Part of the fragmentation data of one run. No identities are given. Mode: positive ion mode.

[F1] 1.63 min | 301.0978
173.8695[1567]; 194.9153[962]; 200.8864[2103]; 214.8724[1176]; 215.8687[2352]; 217.8660[10000]; 218.8563[1852]; 218.8751[1603]; 220.8665[3490]; 225.8705[1781]; 227.8646[997]; 241.8951[1425]; 243.8672[1959]; 244.8951[1653]; 253.9787[1068]; 256.8774[1033]; 258.8846[2103]; 261.8766[1211]; 262.8641[1817]; 262.9779[1033]; 262.9883[1532]; 263.1413[1781]; 263.8668[2316]; 263.9151[1318]; 266.9343[2993]; 266.9933[1567]; 268.9774[2137]; 274.0706[1033]

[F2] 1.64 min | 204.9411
158.9738[640]; 159.0274[1299]; 160.1547[540]; 160.9937[460]; 161.9887[479]; 162.8477[540]; 162.9924[879]; 163.0010[799]; 163.0982[979]; 165.9348[979]; 165.9536[919]; 165.9646[479]; 165.9893[559]; 166.9602[10000]; 167.0128[720]; 167.9328[599]; 167.9845[819]; 168.0521[1059]; 172.9755[500]; 172.9860[479]; 186.1377[540]; 186.9516[1349]; 186.9574[3311]; 186.9693[879]; 188.0501[2278]; 188.1090[559]; 188.9583[519]; 190.0585[640]

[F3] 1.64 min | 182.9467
151.0434[5069]; 152.9737[3381]; 153.0053[3381]; 156.1449[7462]; 156.9762[5492]; 166.9602[10000]; 167.0075[2873]; 167.0132[9360]; 167.0374[4224]; 169.9389[4789]; 178.9943[5350]

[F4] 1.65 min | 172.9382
154.9039[228]; 154.9657[610]; 154.9807[294]; 155.9561[200]; 155.9695[707]; 156.9277[392]; 156.9643[465]; 158.0025[10000]; 158.9594[3210]

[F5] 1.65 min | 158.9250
157.9996[6724]; 158.0065[4829]; 158.0512[431]; 158.0612[759]; 158.0957[10000]; 158.1169[372]; 158.1494[550]; 158.1613[803]; 158.9623[6074]; 159.0045[1354]; 159.0915[678]; 159.1014[2024]; 159.1117[987]; 159.1556[327]

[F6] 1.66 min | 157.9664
156.9691[308]; 157.0487[2703]; 157.0786[205]; 157.0849[354]; 157.0965[223]; 157.1046[115]; 157.1234[109]; 158.0018[10000]; 158.0963[9790]; 158.1429[127]; 158.1545[643]; 158.1595[238]; 158.1904[121]

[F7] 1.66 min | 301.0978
172.8576[2582]; 172.8663[1877]; 173.8771[1938]; 174.8802[3354]; 184.0226[1446]; 200.0030[831]; 201.8656[1046]; 214.9167[1138]; 215.8639[1692]; 217.8590[10000]; 217.8710[4061]; 218.8725[3385]; 219.8929[1015]; 226.8737[1015]; 239.8583[1416]; 241.8947[892]; 241.9062[1169]; 256.9720[954]; 258.8877[4338]; 262.8552[2420]; 262.8700[1026]; 263.8584[4030]; 263.8696[3264]; 267.9662[831]; 282.0472[1323]; 283.0459[954]; 284.0337[892]; 286.1091[831]

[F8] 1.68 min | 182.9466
153.9569[4467]; 165.0371[1352]; 165.0621[1646]; 166.9536[3527]; 166.9662[1352]; 167.0107[10000]; 167.0396[1469]; 168.9809[1352]; 170.8571[1352]; 173.1782[1646]

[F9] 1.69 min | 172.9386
154.9660[1130]; 155.9687[233]; 155.9793[451]; 156.9205[201]; 156.9293[329]; 156.9760[273]; 158.0028[10000]; 158.9562[1042]; 158.9624[3086]; 159.0018[267]

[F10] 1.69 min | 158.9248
157.8986[189]; 158.0022[8896]; 158.0495[200]; 158.0580[189]; 158.0965[10000]; 158.1522[400]; 158.9627[3494]; 159.0046[631]; 159.0777[568]; 159.0993[2537]; 159.1172[1915]

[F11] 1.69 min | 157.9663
156.9621[359]; 157.0464[2798]; 157.0856[295]; 157.1068[381]; 158.0038[10000]; 158.0375[129]; 158.0495[137]; 158.0577[216]; 158.0944[5869]; 158.1561[575]

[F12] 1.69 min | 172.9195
153.9567[356]; 154.9595[236]; 154.9698[869]; 154.9900[580]; 155.9665[473]; 155.9777[734]; 156.9174[231]; 156.9246[446]; 156.9628[361]; 156.9687[395]; 158.0024[10000]; 158.9603[5752]; 159.0050[742]

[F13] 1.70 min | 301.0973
169.9601[559]; 170.8680[615]; 172.8618[1099]; 174.8832[1062]; 201.8761[783]; 217.8591[10000]; 218.8323[727]; 218.8621[1547]; 233.8704[689]; 243.9006[1411]; 244.0972[727]; 245.8764[689]; 256.8973[1099]; 258.8876[2313]; 259.8932[1025]; 261.1812[578]; 261.8647[671]; 261.8900[839]; 261.9297[969]; 262.8553[2144]; 263.8665[2132]; 267.0000[1099]; 270.2123[522]; 280.1150[540]; 282.0481[913]; 282.0652[969]; 283.2453[1025]; 285.1634[802]

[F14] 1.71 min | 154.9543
153.9528[483]; 153.9589[480]; 153.9792[482]; 153.9982[2445]; 154.0081[578]; 154.0685[457]; 154.1300[578]; 154.9909[10000]; 155.0827[1156]; 155.0927[1854]; 155.1095[433]

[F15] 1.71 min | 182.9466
150.9930[1866]; 157.0054[5128]; 160.0163[1866]; 164.0917[1787]; 166.9830[2922]; 166.9914[2052]; 167.0128[10000]; 168.0511[4196]; 168.9813[3498]; 169.0082[1709]; 179.2209[2176]; 180.0001[1709]; 180.9861[4042]

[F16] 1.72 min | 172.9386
153.9786[373]; 154.9594[256]; 154.9683[303]; 154.9828[486]; 154.9907[278]; 155.9743[512]; 156.9233[498]; 156.9633[316]; 156.9684[743]; 158.0021[10000]; 158.9603[6313]

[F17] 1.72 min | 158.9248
157.0896[10000]

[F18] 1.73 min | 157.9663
156.9709[316]; 156.9858[147]; 157.0447[3699]; 157.0807[126]; 157.1024[603]; 157.1124[379]; 158.0023[9341]; 158.0335[175]; 158.0484[701]; 158.0640[147]; 158.0948[10000]; 158.1194[140]; 158.1524[517]

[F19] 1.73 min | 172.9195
153.9949[232]; 154.9626[460]; 154.9718[800]; 154.9816[235]; 154.9899[261]; 155.9747[372]; 156.9589[242]; 156.9673[547]; 158.0015[10000]; 158.1023[270]; 158.9610[5269]; 159.0059[275]

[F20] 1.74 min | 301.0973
173.8661[3362]; 173.8751[2870]; 195.9026[1151]; 213.1315[856]; 217.8481[1634]; 217.8641[10000]; 218.9312[1151]; 220.8736[1122]; 239.8979[915]; 241.9225[1534]; 256.8875[1379]; 258.0606[826]; 258.8740[1136]; 258.8860[3635]; 262.8539[3951]; 262.8652[1383]; 263.8666[3956]; 263.9963[1269]; 266.8847[944]; 268.9882[1299]; 282.0601[1269]; 283.0422[1151]; 283.0945[767]; 284.1103[944]; 285.1012[1299]; 285.1673[2921]; 285.9926[856]; 288.8178[1358]

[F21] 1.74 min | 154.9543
153.9589[4253]; 153.9955[4001]; 154.0772[1100]; 154.0875[1901]; 154.9620[3052]; 154.9830[5972]; 154.9935[10000]; 155.0025[2025]; 155.0824[900]; 155.0938[2251]; 155.1588[900]

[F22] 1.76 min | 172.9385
153.9538[242]; 154.9589[303]; 154.9651[1097]; 154.9808[390]; 154.9895[423]; 154.9977[267]; 155.9743[605]; 156.9239[286]; 156.9621[292]; 156.9691[290]; 157.1409[253]; 158.0017[10000]; 158.0095[2439]; 158.0917[253]; 158.9530[1766]; 158.9615[6626]

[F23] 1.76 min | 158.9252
158.0027[10000]; 158.0529[440]; 158.0961[7827]; 158.1189[161]; 158.1251[245]; 158.1489[152]; 158.9624[3833]; 159.0001[736]; 159.0801[347]; 159.1016[1360]; 159.1163[1108]; 159.1262[195]; 159.1453[186]; 159.1917[186]

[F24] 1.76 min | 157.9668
157.0134[212]; 157.0482[3057]; 157.0926[175]; 157.0995[161]; 158.0031[10000]; 158.0615[131]; 158.0960[7910]; 158.1488[467]

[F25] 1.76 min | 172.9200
154.9642[759]; 154.9890[294]; 155.9748[494]; 156.9659[510]; 156.9758[247]; 158.0025[10000]; 158.9617[3457]

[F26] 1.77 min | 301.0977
152.8997[705]; 172.8651[555]; 173.8701[1431]; 174.8824[2350]; 175.1598[748]; 191.9587[854]; 201.8872[1260]; 214.9292[726]; 217.8612[10000]; 217.9967[1111]; 218.8611[854]; 221.8962[683]; 222.8754[577]; 226.8753[833]; 226.9234[620]; 228.8457[555]; 235.9395[683]; 240.9518[641]; 245.0859[940]; 258.8865[2926]; 258.9387[812]; 260.8539[577]; 261.8530[1011]; 262.8676[2074]; 263.8679[3717]; 267.0027[1260]; 268.9823[1090]; 282.0681[598]

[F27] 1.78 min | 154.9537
153.9562[1311]; 153.9965[2336]; 154.0730[1993]; 154.9584[627]; 154.9694[1054]; 154.9919[10000]; 155.0674[1140]; 155.0882[3796]; 155.0959[541]; 155.1265[541]

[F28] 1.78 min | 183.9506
152.0332[1765]; 153.9746[1765]; 157.1165[3278]; 164.9467[1681]; 165.0522[2017]; 165.9234[4201]; 166.0403[2542]; 166.0470[2584]; 166.9529[1765]; 166.9725[1681]; 166.9856[3697]; 167.0126[10000]; 167.0211[7063]; 168.0560[1765]; 168.9812[8824]; 169.9771[4791]; 175.1801[3866]; 179.1526[2269]; 179.9996[2437]

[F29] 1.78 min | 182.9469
150.9643[3809]; 159.8831[2000]; 162.9242[2285]; 164.9807[2476]; 165.0560[3621]; 165.9979[3143]; 166.9096[3332]; 166.9549[2285]; 167.0021[3238]; 167.0123[10000]; 167.9743[4571]; 168.0521[3143]; 168.9508[3621]; 168.9820[2762]; 169.0311[5047]; 178.9934[4953]; 179.9795[2285]; 179.9977[2191]

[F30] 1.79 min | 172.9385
153.9842[208]; 154.9626[795]; 155.9754[578]; 156.9670[227]; 156.9743[526]; 157.0133[238]; 158.0021[10000]; 158.9606[3066]; 158.9732[470]

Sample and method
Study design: Eelgrass (Zostera marina) leaf surface and whole tissue metabolites were compared across extraction methods by LC-MS/MS to understand chemical defence against epiphytic yeasts. Surface extracts were obtained by C18 adsorption or isopropanol dipping, and whole leaf extracts by methanol extraction before and after surface removal.
Method: UPLC-QTOF DDA MS/MS, 1 uL injection
Run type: blank
Title: Zostera 171106 CDWpeak 150-1200mz
